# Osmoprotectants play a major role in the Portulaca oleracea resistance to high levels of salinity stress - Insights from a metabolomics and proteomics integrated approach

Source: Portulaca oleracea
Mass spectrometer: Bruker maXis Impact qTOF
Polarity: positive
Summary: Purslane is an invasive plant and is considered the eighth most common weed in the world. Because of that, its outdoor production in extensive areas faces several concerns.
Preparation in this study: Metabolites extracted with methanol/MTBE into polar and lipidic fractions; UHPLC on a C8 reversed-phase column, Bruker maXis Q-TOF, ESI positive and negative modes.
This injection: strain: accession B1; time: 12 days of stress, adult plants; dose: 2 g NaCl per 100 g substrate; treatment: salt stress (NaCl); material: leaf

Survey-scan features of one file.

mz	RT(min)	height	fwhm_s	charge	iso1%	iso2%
746.570	5.07	2.9e3	10	1	47	-
844.688	5.08	2.6e4	10	1	54	-
882.644	5.08	6.3e3	11	1	65	27
810.598	5.15	5.7e3	13	-	-	-
788.618	5.17	9.3e4	12	1	47	15
811.602	5.17	3.0e3	12	-	-	-
546.537	5.19	3.0e3	10	-	-	-
427.394	5.20	5.2e3	12	1	38	-
632.474	5.26	7.0e3	10	-	-	-
489.806	5.27	3.1e3	4	-	-	-
322.951	5.27	2.7e3	3	-	-	-
471.797	5.29	2.7e3	6	-	-	-
631.471	5.33	1.6e4	10	-	-	-
633.474	5.34	3.5e3	10	1	37	-
615.497	5.35	2.4e4	9	1	46	12
337.274	5.35	4.8e3	7	1	28	-
575.504	5.35	3.4e3	6	1	55	-
807.597	5.35	2.7e3	11	1	65	-
610.541	5.35	2.1e4	9	1	48	-
444.421	5.35	5.0e3	11	1	47	-
409.383	5.35	4.7e3	15	1	43	-
449.376	5.35	4.6e3	11	1	39	-
465.350	5.35	3.6e3	11	1	40	-
313.274	5.36	6.1e3	7	1	27	-
301.141	5.41	2.5e3	23	-	-	-
569.382	5.44	5.9e3	139	-	-	-
636.557	5.45	8.8e3	10	-	-	-
397.384	5.46	3.4e4	10	1	33	6
547.401	5.46	8.7e3	234	1	47	16
435.275	5.47	4.0e3	89	-	-	-
305.140	5.48	8.2e3	859	-	-	-
323.150	5.48	4.7e3	83	1	24	-
437.376	5.48	3.9e3	8	-	-	-
570.386	5.51	3.3e3	25	1	29	-
641.512	5.53	8.5e3	10	1	53	-
814.633	5.53	5.9e3	14	1	57	24
637.561	5.53	4.5e3	9	1	32	-
657.486	5.55	7.4e3	7	1	50	18
435.361	5.57	3.0e3	12	-	-	-
413.379	5.59	1.0e4	11	-	-	-
414.382	5.61	3.9e3	10	-	-	-
858.704	5.65	2.8e3	13	1	64	-
880.686	5.65	3.8e3	12	1	76	28
892.535	5.77	4.6e4	11	-	-	-
961.526	5.80	2.9e3	10	-	-	-
636.557	5.81	5.6e3	10	1	54	-
657.486	5.83	6.2e3	11	1	54	-
641.512	5.83	5.2e3	11	1	51	-
893.542	5.84	9.1e4	10	1	66	33
960.522	5.85	3.6e3	11	-	-	-
931.499	5.85	2.8e3	11	1	78	66
915.526	5.85	1.1e4	11	1	78	42
313.274	5.95	2.5e3	24	-	-	-
602.478	5.98	2.5e3	6	1	37	-
601.475	5.99	3.8e3	10	-	-	-
489.807	6.02	2.5e3	3	-	-	-
607.470	6.04	4.0e3	11	1	48	-
591.497	6.04	3.7e3	11	1	44	-
840.649	6.07	3.1e3	14	1	61	27
850.676	6.13	3.2e3	13	1	65	-
451.358	6.19	7.4e3	11	-	-	-
452.363	6.19	4.3e3	10	1	24	-
634.490	6.20	3.4e3	11	-	-	-
617.513	6.22	7.3e3	12	1	44	13
633.487	6.24	7.0e3	13	-	-	-
612.558	6.24	5.6e3	11	1	48	20
471.797	6.26	4.4e3	2	-	-	-
489.808	6.26	4.3e3	2	-	-	-
894.702	6.29	1.1e4	12	1	67	20
872.720	6.29	6.9e3	12	1	63	28
601.476	6.38	9.2e3	10	1	60	19
580.546	6.38	8.3e3	11	1	45	-
816.649	6.38	3.3e3	17	1	65	25
545.509	6.39	3.5e3	8	-	-	-
585.502	6.39	5.5e3	12	1	50	14
804.584	6.48	5.9e3	14	-	-	-
748.616	6.48	5.5e3	11	-	-	-
766.634	6.48	3.4e3	9	1	71	-
471.795	6.48	2.8e3	3	-	-	-
790.620	6.49	8.3e3	14	-	-	-
784.661	6.49	1.6e4	14	1	64	24
806.594	6.49	1.5e4	13	1	40	16
749.623	6.50	1.3e4	12	1	52	18
789.616	6.51	1.6e4	13	-	-	-
788.609	6.51	8.3e3	14	-	-	-
791.624	6.51	3.4e3	10	-	-	-
805.590	6.52	2.6e4	12	-	-	-
659.503	6.64	8.2e3	11	1	39	19
643.529	6.64	7.0e3	11	1	62	15
638.573	6.64	6.9e3	12	1	45	15
540.463	6.65	5.5e3	12	-	-	-
483.494	6.67	1.5e4	11	1	48	11
500.520	6.67	6.3e3	12	1	34	15
471.797	6.67	5.9e3	2	-	-	-
489.808	6.67	5.0e3	2	-	-	-
453.785	6.67	3.0e3	3	-	-	-
539.460	6.69	1.3e4	12	-	-	-
518.531	6.69	4.1e3	11	1	51	-
523.486	6.69	1.3e4	12	1	42	9
427.395	6.74	1.2e4	12	1	41	-
842.666	6.79	6.5e3	16	-	-	-
329.173	6.79	2.8e3	51	-	-	-
843.669	6.87	3.5e3	17	-	-	-
288.922	7.19	3.6e3	255	-	-	-
903.565	7.33	3.3e3	13	-	-	-
585.357	7.37	6.3e3	478	-	-	-
868.682	7.39	5.5e3	18	-	-	-
586.361	7.43	2.9e3	135	-	-	-
869.685	7.45	3.4e3	18	-	-	-
856.682	7.53	3.1e3	18	-	-	-
419.388	7.56	6.3e3	11	1	35	-
414.433	7.56	4.3e3	12	-	-	-
489.809	7.58	3.7e3	3	-	-	-
397.406	7.58	3.1e3	7	-	-	-
337.385	7.58	4.4e3	11	-	-	-
471.798	7.63	3.3e3	2	-	-	-
645.545	7.67	2.6e3	13	1	54	-
661.519	7.68	3.0e3	13	1	54	-
640.590	7.69	2.4e3	13	-	-	-
844.682	7.83	4.0e3	17	1	52	-
485.305	7.85	2.7e3	92	-	-	-
828.650	8.13	4.6e3	13	1	56	24
787.583	8.21	2.5e3	13	-	-	-
789.596	8.23	5.5e3	12	1	58	-
768.668	8.23	3.5e3	13	-	-	-
870.698	8.32	1.4e4	19	-	-	-
872.704	8.33	3.1e3	15	-	-	-
871.701	8.35	8.0e3	19	-	-	-
820.575	8.41	3.5e3	16	-	-	-
819.572	8.43	5.9e3	25	-	-	-
799.646	8.48	3.6e3	14	-	-	-
798.642	8.51	4.3e3	39	-	-	-
858.698	8.61	2.5e3	18	-	-	-
569.435	8.69	2.6e3	22	-	-	-
896.713	9.02	2.5e3	18	-	-	-
607.524	9.07	2.5e4	14	-	-	-
551.557	9.07	1.3e4	14	1	48	14
568.584	9.08	7.9e3	13	-	-	-
569.587	9.08	4.8e3	12	1	28	-
586.595	9.09	1.7e4	13	1	49	12
591.550	9.10	1.8e4	14	1	42	13
608.527	9.11	1.1e4	14	1	40	-
884.714	9.17	3.9e3	21	1	63	-
747.610	9.17	7.6e3	36	-	-	-
748.614	9.22	5.7e3	39	-	-	-
788.606	9.28	5.5e3	40	1	48	-
803.577	9.30	1.2e4	35	1	69	28
787.603	9.31	9.1e3	42	-	-	-
872.713	9.37	9.4e3	21	-	-	-
782.647	9.38	1.5e4	29	-	-	-
784.654	9.38	3.6e3	19	-	-	-
873.717	9.42	5.5e3	19	1	36	-
783.651	9.43	9.5e3	29	-	-	-
442.464	9.52	9.3e3	13	-	-	-
365.416	9.52	7.2e3	12	-	-	-
425.437	9.52	5.2e3	15	-	-	-
447.419	9.53	8.5e3	13	1	38	12
443.467	9.54	3.4e3	15	1	26	-
366.419	9.54	2.5e3	13	-	-	-
648.610	9.62	4.2e3	14	1	64	23
888.566	9.62	7.2e3	14	-	-	-
669.539	9.62	3.9e3	14	-	-	-
885.556	9.67	1.4e5	13	1	60	21
907.537	9.68	1.7e4	16	1	65	25
923.511	9.70	1.5e4	17	1	61	-
856.683	9.74	2.7e3	13	1	60	-
884.548	9.75	4.0e3	3	-	-	-
471.798	9.76	4.4e3	2	-	-	-
489.807	9.76	4.3e3	2	-	-	-
379.015	9.76	4.1e3	2	-	-	-
350.983	9.76	2.5e3	3	-	-	-
620.579	9.81	2.5e3	14	-	-	-
898.729	9.98	5.3e3	23	1	77	-
886.729	10.32	3.0e3	23	1	64	-
713.566	10.33	6.4e3	67	-	-	-
697.592	10.34	3.5e3	68	-	-	-
714.570	10.38	3.7e3	67	-	-	-
693.640	10.39	2.5e3	47	-	-	-
692.637	10.53	4.3e3	71	-	-	-
803.576	10.57	3.0e3	15	1	61	-
805.591	10.63	2.7e3	13	-	-	-
397.385	10.71	3.5e3	59	-	-	-
471.797	11.15	3.2e3	2	-	-	-
489.808	11.15	2.9e3	3	-	-	-
900.744	11.21	3.6e3	25	-	-	-
471.797	11.24	2.9e3	3	-	-	-
471.797	11.53	2.9e3	8	-	-	-
780.632	11.64	3.2e3	13	1	50	-
470.495	11.78	2.5e3	11	-	-	-
910.536	11.99	5.3e3	19	-	-	-
875.589	12.00	8.9e3	18	-	-	-
871.370	12.00	2.8e3	7	-	-	-
871.579	12.01	1.4e6	19	-	-	-
874.691	12.01	3.3e3	4	-	-	-
893.558	12.02	1.3e4	19	1	63	-
872.268	12.02	3.6e3	15	-	-	-
870.568	12.03	1.3e4	16	-	-	-
872.323	12.03	1.3e4	12	1	48	18
872.581	12.04	1.1e6	15	1	26	4
872.024	12.04	6.1e3	15	1	84	37
871.900	12.04	4.1e3	18	-	-	-
871.638	12.05	2.3e4	21	1	70	-
872.170	12.05	3.0e3	19	-	-	-
909.532	12.10	6.9e3	22	-	-	-
787.584	12.20	3.0e3	12	-	-	-
471.797	12.44	2.6e3	8	-	-	-
864.636	12.55	6.1e3	14	1	78	32
536.441	12.56	8.0e3	19	-	-	-
537.445	12.60	3.9e3	17	-	-	-
769.672	13.01	1.3e4	13	-	-	-
788.591	13.01	8.2e3	15	-	-	-
772.616	13.01	5.9e3	14	-	-	-
789.598	13.02	2.6e4	14	1	60	28
773.623	13.02	1.1e4	15	1	52	16
751.638	13.03	8.1e3	13	1	35	-
749.626	13.03	4.3e3	14	-	-	-
768.669	13.04	2.2e4	13	-	-	-
750.634	13.04	1.0e4	14	-	-	-
770.675	13.04	4.8e3	13	-	-	-
981.814	13.14	2.8e3	33	-	-	-
980.811	13.29	3.3e3	35	-	-	-
913.672	13.62	3.1e3	13	1	66	-
892.744	13.64	4.4e3	12	1	69	32
703.547	13.66	3.1e3	13	1	62	27
699.596	13.68	4.3e3	14	-	-	-
719.520	13.68	4.3e3	14	-	-	-
698.591	13.70	8.2e3	13	-	-	-
720.524	13.70	3.1e3	13	1	50	-
812.659	13.93	4.1e3	12	-	-	-
813.662	14.01	2.6e3	13	1	44	-
444.378	14.36	4.3e3	34	-	-	-
538.448	14.41	6.0e3	33	-	-	-
1008.844	14.42	4.7e3	25	-	-	-
536.442	14.45	5.0e4	34	-	-	-
1009.847	14.48	3.9e3	27	-	-	-
537.445	14.49	2.4e4	37	-	-	-
889.673	14.53	4.2e3	11	1	65	35
868.744	14.53	7.6e3	12	1	62	31
915.689	14.59	3.4e3	16	1	65	48
894.759	14.61	7.9e3	13	1	60	24
699.609	14.87	5.5e3	35	1	61	-
716.586	14.87	5.0e3	33	-	-	-
695.657	14.91	3.7e3	38	-	-	-
397.385	14.93	8.1e3	31	-	-	-
694.654	14.94	7.7e3	32	-	-	-
715.583	14.95	8.4e3	36	-	-	-
398.389	14.96	3.0e3	30	-	-	-
891.689	15.37	7.5e3	11	1	62	34
870.760	15.38	1.4e4	11	1	71	29
875.715	15.38	4.4e3	11	1	71	27
917.705	15.43	4.0e3	12	1	69	39
896.775	15.45	8.0e3	11	1	54	23
1036.875	15.62	3.2e3	26	1	80	-
658.617	15.67	2.9e3	11	-	-	-
966.833	15.77	4.4e3	14	-	-	-
896.775	15.78	7.2e3	11	-	-	-
917.704	15.80	3.7e3	10	1	63	33
987.762	15.80	2.7e3	12	1	66	44
897.778	15.81	4.5e3	11	-	-	-
967.836	15.82	3.8e3	13	1	46	-
593.626	16.00	3.0e3	11	1	53	-
610.653	16.01	2.6e3	12	1	44	-
789.588	16.02	2.0e4	13	1	36	13
409.385	16.02	4.0e3	82	1	45	-
803.578	16.02	3.5e3	13	-	-	-
766.655	16.05	4.4e5	9	1	56	14
771.609	16.05	5.4e4	12	1	62	23
749.627	16.05	1.1e4	10	-	-	-
787.584	16.06	8.5e4	12	1	57	-
750.632	16.06	8.3e3	11	1	43	-
782.649	16.06	7.2e3	11	1	51	21
770.667	16.07	3.0e3	11	-	-	-
847.763	16.08	5.3e3	11	-	-	-
867.689	16.10	2.4e3	12	1	65	-
880.722	16.11	1.0e4	10	1	62	26
846.759	16.11	9.3e3	10	-	-	-
872.775	16.13	1.8e4	12	1	66	23
893.704	16.15	6.4e3	11	-	-	-
878.734	16.15	3.4e3	8	1	40	-
877.730	16.17	3.7e3	11	-	-	-
894.708	16.17	3.9e3	10	1	61	28
899.794	16.42	8.3e3	11	-	-	-
903.746	16.46	3.6e3	12	-	-	-
898.791	16.47	1.3e4	12	-	-	-
919.720	16.49	6.1e3	11	1	65	-
900.798	16.50	3.2e3	11	-	-	-
904.750	16.51	2.6e3	12	-	-	-
822.759	16.56	3.3e3	23	-	-	-
1020.880	16.58	3.4e3	36	-	-	-
1021.884	16.64	2.7e3	37	-	-	-
383.370	16.69	2.8e3	30	-	-	-
1015.793	16.69	2.8e3	11	-	-	-
545.512	16.72	2.6e3	6	-	-	-
994.865	16.74	5.5e3	12	1	80	38
850.782	16.77	2.7e3	12	-	-	-
853.730	16.78	2.9e3	12	-	-	-
848.775	16.80	1.0e4	12	-	-	-
869.704	16.80	4.5e3	12	1	63	36
849.778	16.82	6.3e3	11	-	-	-
874.791	16.89	1.1e4	11	1	77	-
879.747	16.90	3.0e3	13	-	-	-
876.798	16.92	3.0e3	12	-	-	-
895.720	16.93	4.9e3	12	1	78	-
686.649	16.98	3.2e3	12	1	61	-
875.795	17.17	6.4e3	12	-	-	-
905.763	17.17	3.1e3	17	-	-	-
902.814	17.17	3.1e3	14	-	-	-
900.808	17.21	1.2e4	15	-	-	-
921.736	17.21	5.4e3	16	1	75	38
901.811	17.23	7.4e3	13	-	-	-
371.318	17.32	5.5e3	325	-	-	-
701.626	17.44	4.3e3	26	-	-	-
397.386	17.46	1.0e4	26	1	38	-
696.670	17.49	5.6e3	25	1	54	-
702.629	17.51	2.6e3	24	-	-	-
717.600	17.54	5.2e3	27	1	71	-
824.775	17.57	3.9e3	16	1	62	-
927.826	17.58	3.3e3	11	1	34	-
926.823	17.62	4.2e3	11	-	-	-
851.795	17.62	3.8e3	13	-	-	-
850.791	17.66	6.6e3	14	-	-	-
871.721	17.66	3.2e3	13	1	57	32
1022.896	17.70	3.4e3	13	1	79	-
289.182	17.76	2.8e3	41	-	-	-
810.795	17.83	2.5e3	13	-	-	-
876.807	17.90	1.1e4	16	1	65	-
881.763	17.90	3.3e3	16	-	-	-
897.736	17.91	5.5e3	14	1	70	-
924.757	17.92	2.5e3	14	-	-	-
878.814	17.94	2.9e3	14	1	31	-
902.823	18.01	8.0e3	13	1	73	27
923.752	18.01	4.1e3	13	-	-	-
409.385	18.16	3.1e3	39	-	-	-
704.639	18.16	2.5e3	12	-	-	-
966.825	18.23	3.2e3	15	-	-	-
725.568	18.23	2.9e3	14	1	65	-
986.751	18.27	2.6e3	15	-	-	-
964.818	18.28	9.9e3	18	1	74	-
985.748	18.30	3.3e3	18	-	-	-
969.773	18.31	2.6e3	19	-	-	-
471.799	18.51	5.9e3	3	-	-	-
489.809	18.51	4.6e3	3	-	-	-
453.787	18.51	3.4e3	2	-	-	-
